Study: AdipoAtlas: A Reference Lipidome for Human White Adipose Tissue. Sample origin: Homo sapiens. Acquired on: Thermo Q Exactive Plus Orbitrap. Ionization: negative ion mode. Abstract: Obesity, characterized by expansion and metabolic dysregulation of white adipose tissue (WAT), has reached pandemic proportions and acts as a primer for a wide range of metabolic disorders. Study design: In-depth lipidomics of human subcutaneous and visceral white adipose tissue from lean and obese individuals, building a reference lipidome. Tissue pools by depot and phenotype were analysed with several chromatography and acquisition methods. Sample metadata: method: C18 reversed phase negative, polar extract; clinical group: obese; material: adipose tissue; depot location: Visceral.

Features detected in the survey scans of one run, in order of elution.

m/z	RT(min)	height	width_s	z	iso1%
634.890	11.88	4.6e4	33	-	-
650.868	11.89	1.7e5	82	-	-
542.364	11.89	9.4e4	11	1	33
656.885	11.89	9.2e4	51	-	-
498.916	11.89	7.4e4	85	-	-
466.376	11.89	5.1e4	8	-	-
469.913	11.89	4.4e4	87	-	-
576.864	11.90	1.6e5	85	1	12
598.854	11.90	7.2e4	76	-	-
312.875	11.90	6.5e4	110	-	-
566.903	11.90	6.2e4	82	-	-
516.426	11.90	4.6e4	9	-	-
424.911	11.93	8.5e4	100	-	-
356.924	11.93	6.3e4	90	-	-
646.856	11.94	4.5e4	81	-	-
134.866	11.96	4.5e5	5	-	-
396.891	11.96	6.0e4	88	-	-
463.896	11.96	4.3e4	84	-	-
370.886	11.96	7.4e4	102	-	-
961.604	12.02	2.1e5	8	-	-
493.335	12.02	9.8e4	10	1	29
917.605	12.02	7.5e4	9	-	-
952.579	12.02	6.6e4	10	-	-
963.611	12.04	5.4e4	7	-	-
951.575	12.06	1.1e5	8	-	-
915.599	12.07	3.8e5	9	1	56
962.608	12.07	1.4e5	8	-	-
762.540	12.08	4.6e4	15	1	48
505.332	12.19	5.4e4	9	1	32
115.921	12.20	1.1e6	8	-	-
159.939	12.21	6.1e4	17	-	-
310.283	12.22	5.1e4	11	-	-
516.427	12.22	2.2e5	9	-	-
506.398	12.22	1.0e5	8	1	34
465.232	12.22	5.2e4	10	-	-
156.981	12.23	8.8e4	19	-	-
413.222	12.23	5.6e4	11	-	-
265.148	12.23	4.7e4	10	-	-
283.264	12.24	3.0e5	12	-	-
309.280	12.24	2.3e5	11	-	-
481.209	12.24	6.4e4	12	-	-
466.235	12.24	5.8e4	10	-	-
414.225	12.24	5.8e4	10	-	-
482.213	12.24	5.7e4	11	1	28
352.255	12.24	4.8e4	10	-	-
204.124	12.24	4.5e4	21	-	-
115.921	12.25	1.1e6	5	-	-
136.863	12.25	7.3e5	509	-	-
284.267	12.25	3.2e5	11	1	19
138.860	12.25	1.5e5	259	-	-
517.430	12.25	7.8e4	9	1	15
550.200	12.25	6.5e4	12	-	-
549.197	12.25	6.3e4	9	-	-
100.933	12.26	6.5e5	22	-	-
160.935	12.26	2.3e5	15	-	-
480.309	12.27	7.4e4	10	1	26
187.942	12.27	6.3e4	16	-	-
160.974	12.28	4.7e4	17	-	-
351.251	12.28	4.8e4	11	-	-
115.921	12.30	9.8e5	11	-	-
618.187	12.31	7.7e4	15	-	-
617.184	12.31	6.2e4	15	-	-
685.171	12.31	4.2e4	15	-	-
418.247	12.31	4.1e4	10	-	-
242.943	12.33	1.1e6	15	-	-
412.192	12.33	4.9e4	17	-	-
413.196	12.33	4.5e4	17	-	-
169.833	12.52	4.4e4	26	-	-
234.761	12.54	1.0e5	23	-	-
469.913	12.54	4.5e4	27	-	-
955.594	12.54	1.0e5	9	1	66
486.416	12.54	7.0e4	10	1	31
588.837	12.54	5.1e4	26	-	-
850.553	12.54	4.5e4	10	-	-
506.861	12.54	4.3e4	25	-	-
498.847	12.56	4.5e4	23	-	-
444.891	12.59	5.7e4	28	-	-
234.912	12.59	5.6e4	32	-	-
712.838	12.60	6.2e4	25	-	-
228.903	12.60	5.2e4	27	-	-
566.834	12.60	5.0e4	17	-	-
666.842	12.60	4.7e4	22	-	-
708.826	12.60	4.2e4	24	-	-
304.914	12.61	2.2e5	191	-	-
440.889	12.61	2.2e5	183	-	-
508.876	12.61	1.9e5	31	-	-
650.868	12.61	1.6e5	26	-	-
718.855	12.61	9.8e4	24	-	-
644.851	12.61	9.5e4	26	-	-
578.869	12.61	9.4e4	26	-	-
394.892	12.61	9.0e4	35	-	-
656.885	12.61	8.8e4	27	-	-
536.884	12.61	7.9e4	27	-	-
226.963	12.61	6.6e4	33	-	-
598.854	12.61	6.5e4	26	-	-
298.887	12.61	5.1e4	29	-	-
512.878	12.61	4.6e4	26	-	-
724.872	12.61	4.4e4	24	-	-
288.936	12.62	1.2e5	160	1	12
296.890	12.62	7.6e4	27	-	-
462.880	12.62	7.4e4	30	-	-
640.839	12.62	5.7e4	25	-	-
401.925	12.62	5.6e4	27	-	-
786.843	12.62	5.4e4	20	-	-
646.856	12.62	4.9e4	25	-	-
216.937	12.65	6.6e4	29	-	-
526.866	12.65	5.5e4	37	-	-
957.609	12.67	1.4e5	9	1	58
142.896	12.67	8.4e4	380	-	-
215.868	12.67	4.3e4	25	-	-
230.766	12.68	1.3e5	27	-	-
259.933	12.68	5.8e4	30	-	-
232.915	12.70	1.5e5	33	-	-
364.877	12.70	4.2e4	25	-	-
167.837	12.73	4.5e4	25	-	-
438.874	12.73	5.2e4	29	-	-
239.949	12.78	4.1e4	53	-	-
409.311	12.81	6.7e4	13	1	35
593.406	12.85	1.2e5	10	-	-
681.474	12.87	4.5e4	14	-	-
594.409	12.87	4.5e4	10	-	-
964.530	12.90	4.5e4	7	1	64
918.540	12.91	7.3e5	9	1	44
840.524	12.91	3.5e5	9	1	46
759.490	12.91	3.5e5	16	1	38
804.546	12.91	2.2e5	8	1	48
986.528	12.91	1.8e5	10	1	50
827.478	12.91	1.6e5	15	1	46
895.465	12.91	8.1e4	18	1	47
867.543	12.91	8.0e4	7	1	48
908.512	12.91	7.4e4	9	1	47
1054.515	12.91	6.5e4	9	1	53
963.452	12.91	4.7e4	17	1	38
206.972	12.92	4.3e5	55	-	-
631.479	12.94	5.7e4	17	-	-
178.978	12.95	4.4e5	121	-	-
173.926	13.01	5.2e4	106	-	-
464.314	13.07	7.1e4	10	-	-
717.519	13.07	5.5e4	13	-	-
216.937	13.18	6.4e4	32	-	-
750.422	13.28	5.1e4	10	-	-
705.490	13.32	4.0e5	11	1	39
802.477	13.32	2.2e5	11	1	52
746.459	13.32	1.2e5	12	1	43
824.475	13.33	2.4e5	11	1	50
642.493	13.33	1.7e5	10	1	50
814.446	13.33	4.6e4	10	-	-
134.866	13.43	4.6e5	5	-	-
546.393	13.48	5.0e4	12	1	34
311.934	13.50	5.8e4	118	-	-
372.901	13.54	1.4e5	187	-	-
300.902	13.55	1.6e5	125	-	-
446.905	13.56	6.5e5	152	-	-
240.929	13.56	1.2e5	110	-	-
436.877	13.57	1.5e5	105	-	-
230.766	13.57	1.4e5	77	-	-
136.872	13.57	4.3e4	55	-	-
216.937	13.58	6.9e4	37	-	-
395.908	13.58	5.6e4	102	-	-
583.884	13.59	4.3e4	79	-	-
134.865	13.61	1.1e6	3	-	-
310.931	13.67	9.0e5	103	-	-
230.900	13.68	4.2e4	61	-	-
134.865	13.69	1.1e6	9	-	-
146.966	13.69	1.4e5	57	-	-
234.761	13.69	1.1e5	78	-	-
560.886	13.69	5.9e4	103	-	-
232.764	13.69	1.5e5	80	-	-
158.978	13.70	6.8e5	91	-	-
236.759	13.70	4.3e4	56	-	-
104.954	13.73	1.8e5	128	-	-
520.849	13.73	7.4e4	98	-	-
447.909	13.73	5.5e4	104	-	-
536.884	13.77	9.3e4	101	-	-
644.851	13.78	1.2e5	98	-	-
148.949	13.78	6.8e4	122	-	-
396.891	13.80	5.5e4	122	-	-
621.437	13.80	4.2e4	9	1	47
364.938	13.81	6.5e4	94	-	-
594.854	13.81	4.7e4	74	-	-
432.865	13.81	4.5e4	62	-	-
492.899	13.83	7.5e4	105	-	-
401.925	13.83	6.5e4	105	-	-
298.887	13.83	5.6e4	76	-	-
352.912	13.84	8.7e4	82	-	-
376.903	13.84	8.0e4	108	-	-
604.871	13.84	6.6e4	92	-	-
296.890	13.85	8.2e4	79	-	-
628.873	13.86	4.1e4	99	-	-
294.953	13.87	3.3e5	225	-	-
504.864	13.87	1.4e5	104	-	-
424.911	13.87	7.8e4	142	-	-
284.924	13.87	5.4e4	58	-	-
363.941	13.87	5.4e4	61	-	-
327.921	13.87	4.4e4	79	-	-
582.880	13.88	3.4e5	106	-	-
129.976	13.88	3.2e5	154	-	-
228.903	13.88	5.4e4	81	-	-
356.888	13.88	4.9e4	74	-	-
514.893	13.88	5.5e5	111	-	-
